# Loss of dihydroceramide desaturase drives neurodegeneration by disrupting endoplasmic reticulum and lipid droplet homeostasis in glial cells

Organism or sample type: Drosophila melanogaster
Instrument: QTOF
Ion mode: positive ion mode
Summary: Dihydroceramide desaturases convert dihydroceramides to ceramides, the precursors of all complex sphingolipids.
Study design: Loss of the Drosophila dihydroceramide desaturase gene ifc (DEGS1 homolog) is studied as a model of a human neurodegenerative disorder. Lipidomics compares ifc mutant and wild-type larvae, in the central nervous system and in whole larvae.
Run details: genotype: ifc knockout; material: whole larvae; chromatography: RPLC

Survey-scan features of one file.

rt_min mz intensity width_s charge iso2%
15.78 521.389 2.6e3 2 1 -
15.78 225.209 2.5e3 8 - -
15.78 317.242 2.4e3 13 - -
15.78 239.225 4.1e3 12 1 41
15.78 686.182 1.9e3 6 1 43
15.81 764.582 1.8e3 8 1 -
15.81 662.608 1.6e3 18 - -
15.83 744.495 3.2e3 5 1 24
15.83 808.522 2.7e3 6 1 -
15.83 142.159 1.5e3 21 - -
15.83 110.009 1.4e3 19 - -
15.84 774.528 2.8e3 7 1 34
15.84 304.300 2.5e3 59 - -
15.84 504.353 1.8e3 40 - -
15.85 552.464 2.7e3 6 - -
15.85 573.392 1.9e3 8 - -
15.85 85.075 1.6e3 12 - -
15.86 557.418 5.4e3 6 1 -
15.86 827.627 2.7e3 6 1 38
15.86 228.196 1.6e3 8 - -
15.86 938.468 1.6e3 7 1 -
15.87 841.642 4.6e3 7 1 25
15.87 778.478 4.2e3 7 1 31
15.87 800.462 1.8e3 7 - -
15.87 522.408 1.8e3 5 - -
15.87 563.409 1.7e3 6 - -
15.88 598.541 4.7e3 5 1 -
15.88 497.420 2.7e3 6 1 -
15.88 599.503 2.5e3 7 - -
15.88 541.462 1.7e3 7 - -
15.88 920.461 1.5e3 7 - -
15.88 482.406 1.4e3 23 - -
15.88 457.462 9.8e3 6 1 -
15.88 479.440 8.9e3 5 1 -
15.88 1210.812 5.5e3 5 1 41
15.88 1215.768 3.9e3 5 1 37
15.88 516.437 3.6e3 6 - -
15.88 153.139 3.3e3 23 - -
15.88 1231.743 2.7e3 6 1 45
15.88 587.390 2.1e3 6 1 -
15.88 625.589 1.8e3 32 - -
15.89 545.418 4.2e3 5 1 -
15.89 852.476 2.5e3 7 - -
15.89 624.592 2.0e3 13 - -
15.89 583.434 1.8e3 4 1 -
15.89 584.525 1.4e3 5 - -
15.90 561.392 1.5e3 6 - -
15.92 850.251 5.9e3 5 1 74
15.92 749.517 2.1e3 3 1 -
15.92 724.489 4.0e3 5 1 -
15.92 942.525 2.5e3 4 1 -
15.93 791.609 8.5e3 12 - -
15.93 890.510 7.2e3 4 1 17
15.93 1135.286 1.7e3 3 2 -
15.94 812.495 8.1e3 4 1 41
15.94 952.480 2.4e3 11 1 -
15.94 542.443 2.2e3 7 - -
15.94 855.487 1.8e3 3 - -
15.94 958.497 1.6e3 3 - -
15.94 1124.293 1.6e3 3 2 -
15.94 884.493 1.6e3 5 - -
15.94 819.515 1.4e3 2 - -
15.95 861.655 3.6e3 11 1 -
15.95 852.504 2.3e3 10 - -
15.95 874.487 2.2e3 11 1 -
15.96 930.499 3.1e3 11 1 -
15.96 681.577 2.3e3 17 - -
15.96 853.508 2.2e3 11 - -
15.96 1501.558 2.1e3 4 2 -
15.97 1490.567 3.4e3 7 2 -
15.97 1144.810 3.2e3 8 - -
15.97 1189.299 1.8e3 9 - -
15.97 1185.287 1.7e3 8 1 -
15.97 1154.805 4.3e3 8 - -
15.97 1143.306 3.6e3 7 - -
15.97 800.530 2.4e3 13 - -
15.97 1555.068 2.3e3 8 - -
15.97 763.026 2.2e3 10 - -
15.97 1145.312 1.8e3 8 - -
15.98 1472.067 4.0e3 7 1 50
15.98 1494.056 2.5e3 8 1 59
15.98 777.535 2.1e3 9 - -
15.98 1529.572 1.9e3 9 - -
15.98 1494.570 1.9e3 6 2 -
15.98 1520.074 1.8e3 6 - -
15.98 1521.579 1.8e3 6 - -
15.98 1503.061 1.7e3 7 - -
15.99 745.049 4.6e3 8 - -
15.99 785.521 2.5e3 8 - -
15.99 1111.321 2.1e3 7 - -
15.99 1515.563 1.9e3 7 - -
16.00 1475.085 8.8e3 6 2 -
16.00 1110.821 5.1e3 6 - -
16.00 1483.574 3.1e3 6 2 -
16.00 1128.297 2.1e3 8 1 -
16.00 1485.080 1.6e3 5 - -
16.00 801.532 1.5e3 12 - -
16.00 1152.799 1.5e3 8 - -
16.01 184.074 6.6e3 8 - -
16.01 1117.301 3.2e3 7 2 -
16.01 1554.568 1.7e3 7 1 -
16.02 1109.316 7.6e3 7 2 -
16.02 751.529 6.1e3 7 2 -
16.02 1520.576 2.9e3 6 - -
16.02 1528.568 1.7e3 7 2 -
16.02 1110.320 7.6e3 7 - -
16.02 1143.808 4.6e3 8 2 -
16.02 385.755 2.5e3 9 2 -
16.02 1516.058 2.2e3 9 1 106
16.02 1554.067 2.2e3 7 - -
16.02 1516.564 2.0e3 7 2 -
16.03 1128.798 2.6e3 8 2 -
16.03 1521.077 2.6e3 6 - -
16.03 786.024 2.2e3 9 2 -
16.03 1185.790 1.9e3 8 2 -
16.03 1484.577 1.9e3 7 - -
16.04 1154.303 3.4e3 8 1 -
16.04 816.506 3.4e3 10 1 -
16.04 1149.289 2.0e3 9 2 -
16.04 1180.783 1.6e3 2 - -
16.04 1483.070 1.6e3 6 - -
16.04 1155.807 1.5e3 8 - -
16.05 1162.796 2.2e3 9 2 -
16.05 1188.295 2.1e3 9 - -
16.05 776.589 1.9e3 12 - -
16.05 819.516 1.4e3 3 2 -
16.05 1530.075 1.4e3 4 - -
16.06 891.514 2.4e3 5 - -
16.06 884.495 1.8e3 4 - -
16.06 649.527 1.7e3 5 - -
16.06 786.580 1.6e3 11 - -
16.06 339.345 1.6e3 4 - -
16.07 792.611 2.7e3 11 - -
16.07 1122.819 2.2e3 10 - -
16.07 685.624 1.8e3 4 1 -
16.07 724.489 1.6e3 4 - -
16.07 57.070 1.4e3 3 - -
16.07 1499.090 1.4e3 3 2 -
16.07 841.516 1.7e3 3 - -
16.08 1133.318 6.3e3 4 2 -
16.08 586.540 2.4e3 3 1 -
16.08 516.427 2.2e3 12 - -
16.08 97.075 1.7e3 3 - -
16.08 368.426 1.6e3 6 - -
16.09 485.420 5.7e3 5 1 -
16.09 575.389 2.7e3 3 - -
16.09 118.123 1.6e3 4 - -
16.09 88.087 1.6e3 3 - -
16.09 100.076 1.5e3 5 - -
16.09 282.279 1.4e3 5 - -
16.09 545.418 1.4e3 2 - -
16.10 757.054 6.0e3 5 - -
16.10 838.507 4.7e3 5 - -
16.10 1512.597 2.2e3 2 1 -
16.10 1501.097 1.4e3 3 2 -
16.11 1512.097 6.8e3 4 1 71
16.11 854.575 6.3e3 7 1 15
16.11 859.530 4.1e3 5 1 -
16.11 866.529 2.3e3 5 - -
16.11 764.536 1.8e3 3 2 -
16.12 1146.326 9.1e3 3 2 -
16.12 1189.814 1.8e3 2 - -
16.12 900.501 1.8e3 3 - -
16.12 917.529 1.6e3 3 - -
16.12 837.548 8.0e3 7 1 -
16.12 1514.610 4.1e3 4 2 -
16.12 1525.105 3.2e3 4 2 -
16.12 864.512 1.7e3 4 - -
16.12 1169.321 1.4e3 3 2 -
16.13 1227.816 1.4e3 2 - -
16.14 1167.318 1.8e3 16 - -
16.15 1156.826 4.1e3 11 1 -
16.15 1569.097 2.0e3 12 - -
16.15 1535.103 1.6e3 6 2 -
16.15 839.543 1.4e3 2 - -
16.16 1546.599 1.7e3 5 - -
16.17 542.443 1.9e3 8 - -
16.17 1530.122 1.8e3 10 - -
16.17 804.050 1.5e3 4 - -
16.17 1527.116 9.5e3 9 2 -
16.17 1148.339 6.4e3 11 - -
16.17 398.763 2.6e3 13 - -
16.17 1570.602 1.6e3 10 - -
16.19 777.544 5.7e3 11 2 -
16.19 1547.102 1.8e3 8 - -
16.20 1148.842 9.6e3 11 2 -
16.20 1156.324 3.0e3 11 1 -
16.20 1191.321 2.3e3 13 - -
16.21 728.522 9.7e3 7 1 -
16.21 664.491 6.0e3 6 1 -
16.21 540.461 3.4e3 14 - -
16.21 1569.599 2.3e3 10 - -
16.21 1167.820 2.3e3 15 2 -
16.21 1581.101 1.9e3 12 - -
16.22 1567.594 1.8e3 12 2 -
16.22 1581.604 1.5e3 8 - -
16.22 1161.340 5.2e3 13 - -
16.22 1193.326 3.1e3 13 2 -
16.23 1570.100 2.2e3 12 - -
16.23 1161.840 1.9e3 13 - -
16.23 1194.829 1.9e3 9 - -
16.23 789.040 1.8e3 8 - -
16.23 1606.598 1.6e3 8 2 -
16.23 845.532 1.4e3 9 - -
16.24 1182.329 3.2e3 13 2 -
16.24 1188.313 1.8e3 8 2 -
16.24 1201.820 1.7e3 8 - -
16.24 827.546 1.5e3 9 - -
16.25 658.524 2.6e3 10 1 -
16.25 812.039 1.9e3 14 - -
16.25 957.517 1.6e3 9 - -
16.25 910.509 1.6e3 8 - -
16.25 1227.318 1.6e3 7 1 -
16.26 864.514 2.4e3 10 - -
16.26 1223.319 1.7e3 5 1 74
16.26 1606.097 1.4e3 12 - -
16.27 887.670 4.2e3 16 1 -
16.27 842.521 3.6e3 14 - -
16.27 1194.329 2.8e3 13 - -
16.27 878.520 2.2e3 16 1 -
16.27 863.564 9.5e3 6 1 -
16.27 1202.321 2.1e3 14 2 -
16.28 885.545 5.3e3 6 1 -
16.28 1227.819 2.3e3 8 - -
16.28 311.258 2.1e3 5 - -
16.28 1222.815 1.7e3 5 1 87
16.28 257.211 1.6e3 9 - -
16.29 118.122 1.5e3 10 - -
16.30 956.514 2.6e3 16 - -
16.30 843.525 1.6e3 16 - -
16.30 881.503 1.5e3 6 - -
16.31 838.511 6.7e3 7 1 47
16.31 718.537 2.9e3 7 - -
16.31 826.544 2.2e3 15 - -
16.31 900.501 2.1e3 9 1 -
16.31 978.496 1.9e3 9 - -
16.31 802.606 1.8e3 16 - -
16.31 846.033 1.5e3 8 - -
16.31 916.525 5.8e3 8 1 20
16.31 784.512 4.5e3 3 - -
16.31 176.971 1.6e3 8 - -
16.32 865.529 7.9e3 8 1 17
16.32 457.461 3.1e3 13 - -
16.32 609.593 2.2e3 14 - -
16.32 968.541 1.5e3 8 1 -
16.34 1125.298 1.7e3 2 2 -
16.34 333.334 1.4e3 6 - -
16.35 1492.035 1.6e3 3 1 -
16.35 420.322 1.5e3 6 - -
16.35 1136.292 1.4e3 2 2 -
16.35 131.112 1.4e3 5 - -
16.36 601.405 3.4e3 4 1 -
16.36 1470.049 2.8e3 4 1 52
16.36 598.540 2.0e3 6 1 -
16.36 425.363 1.4e3 5 - -
16.36 612.556 8.2e3 5 1 14
16.36 1448.067 6.7e3 5 1 44
16.36 734.471 5.9e3 6 1 -
16.36 793.560 3.7e3 4 2 -
16.36 572.471 2.0e3 5 - -
16.36 201.103 1.6e3 6 - -
16.36 209.190 1.5e3 5 - -
16.36 577.428 1.5e3 3 - -
16.37 540.461 3.9e3 7 - -
16.37 545.417 2.3e3 5 1 -
16.37 653.573 2.1e3 18 - -
16.37 57.070 1.5e3 10 - -
16.37 570.508 1.5e3 3 - -
16.37 783.071 1.4e3 7 - -
16.38 728.462 5.9e3 8 1 -
16.38 778.614 2.7e3 8 - -
16.38 584.524 1.8e3 5 1 -
16.38 673.548 1.6e3 6 1 -
16.40 752.527 1.7e3 11 - -
16.40 186.222 1.4e3 12 - -
16.41 1542.144 4.4e3 7 1 64
16.41 777.611 5.8e3 8 - -
16.41 1401.987 5.3e3 6 1 39
16.41 1496.565 1.9e3 6 1 -
16.41 1500.029 1.4e3 5 1 -
16.42 1496.064 7.1e3 6 1 43
16.43 744.554 5.0e3 13 - -
16.43 1478.045 4.5e3 5 1 47
16.43 1151.313 1.7e3 7 1 -
16.44 568.457 4.5e3 7 - -
16.44 749.534 3.6e3 6 - -
16.44 889.663 2.4e3 7 1 -
16.44 1573.124 1.4e3 5 - -
16.45 1572.147 2.0e3 5 - -
16.45 1544.607 1.5e3 6 1 -
16.46 795.576 5.8e3 7 2 -
16.46 1151.818 2.5e3 6 - -
16.46 745.558 2.1e3 15 - -
16.46 826.498 2.0e3 7 1 -
16.46 1187.864 1.4e3 4 2 -
16.47 913.686 3.7e3 7 1 -
16.47 1590.142 2.5e3 5 1 51
16.47 1543.604 1.9e3 6 - -
16.47 868.537 1.5e3 7 - -
16.47 1518.049 1.4e3 7 - -
16.47 750.542 1.4e3 6 - -
16.48 1198.355 3.3e3 5 2 -
16.48 771.516 2.8e3 6 - -
16.48 832.506 2.5e3 8 1 -
16.48 803.561 1.4e3 9 1 -
16.49 874.554 7.8e3 5 1 15
16.49 891.544 3.6e3 4 1 -
16.49 864.528 2.9e3 3 1 48
16.50 942.541 2.9e3 4 1 -
16.50 673.547 1.4e3 4 - -
16.51 1164.819 1.4e3 2 - -
16.51 1522.078 3.2e3 4 1 48
16.51 802.558 2.7e3 8 - -
16.51 994.557 1.4e3 4 1 -
16.52 1500.097 5.9e3 5 1 54
16.52 640.614 1.9e3 11 - -
16.53 1406.019 2.5e3 5 1 41
16.54 123.088 1.4e3 4 - -
16.55 677.582 8.2e3 13 1 18
16.55 668.618 6.5e3 9 1 12
16.55 755.481 5.7e3 13 1 17
16.55 520.443 4.3e3 7 - -
16.56 311.258 6.9e3 7 1 -
16.56 789.609 2.9e3 9 1 -
16.56 280.263 1.9e3 12 - -
16.56 1454.519 2.7e3 8 1 -
16.56 537.450 2.4e3 7 1 -
16.56 211.205 1.8e3 6 - -
16.56 1070.861 1.7e3 9 - -
16.57 519.441 9.5e3 6 - -
16.57 1093.254 1.5e3 5 2 -
16.58 209.191 2.5e3 6 - -
16.58 457.462 2.3e3 7 - -
16.58 488.395 1.4e3 21 - -
16.58 421.440 1.4e3 6 - -
16.59 1069.857 2.7e3 9 - -
16.59 303.253 2.1e3 7 - -
16.59 800.475 1.8e3 14 - -
16.59 191.179 1.5e3 6 - -
16.60 792.574 6.4e3 12 - -
16.60 391.284 1.9e3 23 1 -
16.60 1462.081 1.8e3 6 1 42
16.60 97.065 1.8e3 7 - -
16.60 595.388 1.5e3 9 - -
16.60 1465.012 1.4e3 10 2 -
16.60 1104.746 1.4e3 10 2 -
16.61 810.600 5.6e3 7 1 23
16.61 419.316 5.3e3 24 1 -
16.61 572.470 4.0e3 6 1 -
16.61 516.426 3.7e3 12 1 -
16.61 601.405 3.6e3 9 1 -
16.61 229.217 2.0e3 6 - -
16.61 425.363 1.6e3 28 - -
16.61 95.085 1.5e3 16 - -
16.61 598.540 3.4e3 8 1 -
16.61 665.627 3.4e3 17 - -
16.61 584.524 2.7e3 9 1 -
16.61 570.507 2.0e3 6 - -
16.61 149.023 1.9e3 21 - -
16.61 123.085 1.7e3 19 - -
16.62 540.535 4.1e3 33 1 -
16.63 568.457 4.5e3 5 1 31
16.63 403.233 2.6e3 34 - -
16.63 296.259 2.1e3 47 - -
16.64 664.623 6.5e3 17 - -
16.65 577.422 3.0e3 11 - -
16.65 801.548 2.0e3 12 - -
16.65 800.608 1.7e3 8 1 -
16.66 805.631 2.0e3 13 - -
16.66 740.562 9.3e3 5 1 14
16.66 820.582 1.5e3 8 - -
16.67 770.562 5.3e3 8 1 -
16.67 822.456 1.7e3 10 - -
16.67 914.466 1.6e3 15 - -
16.69 1476.002 3.5e3 12 1 49
16.69 828.474 3.4e3 10 1 -
16.70 896.461 1.7e3 8 1 -
16.71 776.461 2.6e3 10 - -
16.71 1497.984 1.6e3 7 1 -
16.71 1031.845 3.4e3 5 1 29
16.71 201.103 2.3e3 36 - -
16.71 355.284 1.7e3 14 - -
16.72 806.481 1.4e3 12 - -
16.73 707.508 2.0e3 5 1 -
16.74 685.525 9.0e3 6 1 -
16.75 628.551 3.2e3 14 - -
16.75 90.976 1.5e3 5 - -
16.75 311.258 6.5e3 7 1 -
16.75 1057.861 4.3e3 5 1 33
16.75 589.405 1.9e3 5 - -
16.75 862.555 1.4e3 7 1 -
16.76 271.227 4.8e3 6 1 -
16.77 600.554 3.1e3 7 - -
16.77 556.483 2.9e3 5 - -
16.77 614.536 2.4e3 16 1 -
16.77 565.420 1.7e3 3 - -
16.77 629.553 1.5e3 14 - -
16.78 545.460 5.2e3 14 - -
16.78 638.572 2.5e3 5 - -
16.78 499.436 2.0e3 6 1 -
